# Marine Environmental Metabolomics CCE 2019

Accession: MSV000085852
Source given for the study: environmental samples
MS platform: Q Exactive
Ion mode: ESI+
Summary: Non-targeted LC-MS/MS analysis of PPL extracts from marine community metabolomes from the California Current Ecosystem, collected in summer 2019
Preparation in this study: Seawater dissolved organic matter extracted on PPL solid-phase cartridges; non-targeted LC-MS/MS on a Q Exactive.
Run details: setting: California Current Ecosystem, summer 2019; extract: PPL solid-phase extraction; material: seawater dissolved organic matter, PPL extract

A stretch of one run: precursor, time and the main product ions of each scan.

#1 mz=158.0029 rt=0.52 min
78.9976 (26), 97.0079 (57), 106.9922 (99), 125.0025 (100), 158.0026 (3)

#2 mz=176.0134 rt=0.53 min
78.9977 (10), 97.0081 (36), 106.9923 (71), 125.0027 (100), 130.0080 (3), 148.0185 (4), 152.9387 (2), 158.0029 (30), 176.0134 (10)

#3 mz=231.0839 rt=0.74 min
95.0495 (2), 111.0443 (3), 126.0550 (2), 143.0855 (2), 146.0810 (3), 167.0706 (3), 185.0944 (2), 185.1324 (3), 213.1268 (3), 231.0840 (100)

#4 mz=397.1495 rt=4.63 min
227.1068 (68), 273.1127 (66), 287.1283 (72), 315.1230 (79), 333.1347 (86), 361.1264 (89), 365.1330 (94), 379.1377 (100), 380.1328 (77), 397.1442 (88)

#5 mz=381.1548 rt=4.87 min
229.1222 (51), 257.1169 (59), 271.1335 (52), 299.1281 (62), 317.1393 (98), 335.1507 (54), 345.1338 (72), 349.1384 (53), 363.1447 (100), 381.1597 (94)

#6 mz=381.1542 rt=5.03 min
229.1221 (60), 257.1167 (68), 271.1332 (62), 299.1282 (75), 317.1388 (89), 335.1508 (54), 345.1336 (69), 349.1385 (91), 363.1442 (95), 381.1599 (100)

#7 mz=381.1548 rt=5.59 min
229.1222 (74), 257.1176 (75), 271.1331 (66), 285.1125 (56), 317.1389 (80), 345.1331 (62), 345.1706 (61), 349.1353 (63), 363.1444 (97), 381.1493 (100)

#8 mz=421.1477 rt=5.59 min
109.0650 (6), 255.1376 (7), 283.1317 (7), 339.1570 (9), 343.1183 (8), 357.1718 (8), 385.1676 (7), 403.1278 (8), 403.1843 (10), 421.1445 (100)

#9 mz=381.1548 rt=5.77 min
189.1273 (87), 215.1062 (55), 229.1220 (60), 257.1175 (72), 285.1126 (54), 303.1231 (55), 317.1389 (63), 345.1705 (68), 363.1439 (77), 381.1500 (100)

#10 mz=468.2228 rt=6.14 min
327.1596 (41), 355.1544 (44), 369.1702 (43), 387.1833 (66), 405.1462 (50), 415.1758 (76), 433.1440 (63), 433.1942 (100), 451.2090 (43), 468.2163 (80)

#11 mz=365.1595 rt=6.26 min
135.0806 (46), 171.1170 (47), 199.1118 (42), 241.1226 (51), 259.1328 (43), 287.1285 (44), 301.1436 (71), 319.1542 (61), 347.1494 (68), 365.1597 (100)

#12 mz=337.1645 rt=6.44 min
171.1169 (47), 213.1275 (51), 231.1381 (59), 245.1539 (51), 255.1376 (47), 259.1325 (55), 273.1480 (92), 291.1586 (52), 301.1450 (59), 319.1537 (100)

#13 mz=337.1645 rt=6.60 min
119.0858 (51), 171.1167 (56), 231.1377 (71), 245.1531 (49), 259.1325 (59), 273.1479 (77), 291.1586 (60), 301.1429 (55), 319.1538 (100), 337.1637 (90)

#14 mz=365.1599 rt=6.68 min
241.1219 (61), 259.1331 (55), 287.1279 (70), 301.1442 (58), 301.1802 (50), 319.1541 (54), 329.1754 (69), 347.1489 (73), 347.1858 (60), 365.1582 (100)

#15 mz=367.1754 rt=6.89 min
151.0753 (82), 187.1120 (65), 229.1218 (67), 243.1377 (79), 271.1332 (81), 289.1441 (85), 331.1539 (69), 331.1911 (100), 349.1648 (85), 350.1664 (88)

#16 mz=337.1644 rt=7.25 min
151.0754 (51), 171.1167 (47), 189.1275 (50), 217.1223 (54), 231.1375 (60), 235.1327 (100), 259.1331 (66), 273.1486 (69), 319.1539 (78), 337.1635 (89)

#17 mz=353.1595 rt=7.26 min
107.0859 (71), 119.0859 (100), 145.1012 (81), 173.0961 (80), 215.1072 (72), 229.1217 (70), 233.1167 (75), 275.1278 (88), 335.1848 (68), 353.1584 (71)

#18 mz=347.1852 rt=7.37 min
157.1011 (39), 171.1168 (40), 227.1067 (36), 241.1225 (35), 283.1694 (46), 301.1802 (48), 311.1642 (40), 329.1384 (35), 329.1750 (83), 347.1853 (100)

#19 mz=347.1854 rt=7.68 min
84.0814 (76), 93.0705 (56), 98.0969 (42), 107.0859 (64), 283.1701 (49), 301.1807 (49), 315.1179 (76), 329.1382 (41), 329.1754 (81), 347.1860 (100)

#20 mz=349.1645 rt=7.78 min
151.0754 (54), 215.1068 (45), 229.1222 (55), 243.1383 (46), 303.1591 (45), 313.1799 (57), 331.1534 (57), 331.1903 (72), 332.1570 (49), 349.1635 (100)

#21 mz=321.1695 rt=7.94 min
107.0858 (32), 119.0858 (30), 215.1429 (30), 243.1377 (42), 257.1535 (53), 261.1485 (42), 275.1640 (37), 302.7133 (34), 303.1588 (73), 321.1687 (100)

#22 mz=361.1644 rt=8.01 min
145.1012 (32), 157.1010 (33), 283.1337 (32), 297.1489 (29), 301.1448 (31), 315.1595 (32), 343.1535 (41), 343.1913 (47), 343.2324 (36), 361.1635 (100)

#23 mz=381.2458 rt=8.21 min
81.0705 (20), 93.0704 (20), 95.0859 (15), 105.0703 (14), 107.0858 (14), 119.0858 (12), 121.1013 (16), 133.1013 (15), 177.1274 (14), 381.2469 (100)

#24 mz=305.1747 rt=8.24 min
157.1012 (12), 185.0963 (12), 203.1067 (27), 227.1067 (15), 227.1428 (12), 245.1162 (16), 245.1533 (15), 259.1690 (14), 287.1635 (27), 305.1739 (100)

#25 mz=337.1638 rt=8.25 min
119.0857 (14), 157.1013 (13), 171.1167 (13), 213.1275 (13), 217.1219 (14), 245.1172 (14), 259.1332 (23), 277.1418 (32), 319.1911 (15), 337.1629 (100)

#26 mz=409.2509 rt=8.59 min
93.0705 (8), 95.0859 (8), 105.0704 (9), 107.0859 (10), 119.0856 (9), 135.0808 (7), 145.1013 (8), 229.1225 (7), 371.2778 (16), 409.2513 (100)

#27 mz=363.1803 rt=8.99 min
81.0705 (56), 119.0858 (61), 123.0807 (56), 171.1167 (49), 225.1273 (55), 243.1374 (50), 285.1488 (58), 345.1686 (53), 345.2068 (61), 363.1792 (100)

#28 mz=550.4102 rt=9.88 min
81.0704 (14), 93.0706 (12), 95.0860 (17), 107.0859 (15), 109.1015 (12), 119.0857 (15), 121.1012 (16), 133.1009 (13), 145.1010 (12), 550.4156 (100)

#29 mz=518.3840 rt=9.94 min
81.0706 (14), 93.0703 (14), 95.0494 (14), 95.0859 (15), 107.0860 (16), 119.0858 (14), 121.1013 (15), 184.0735 (19), 444.3460 (16), 518.3877 (100)
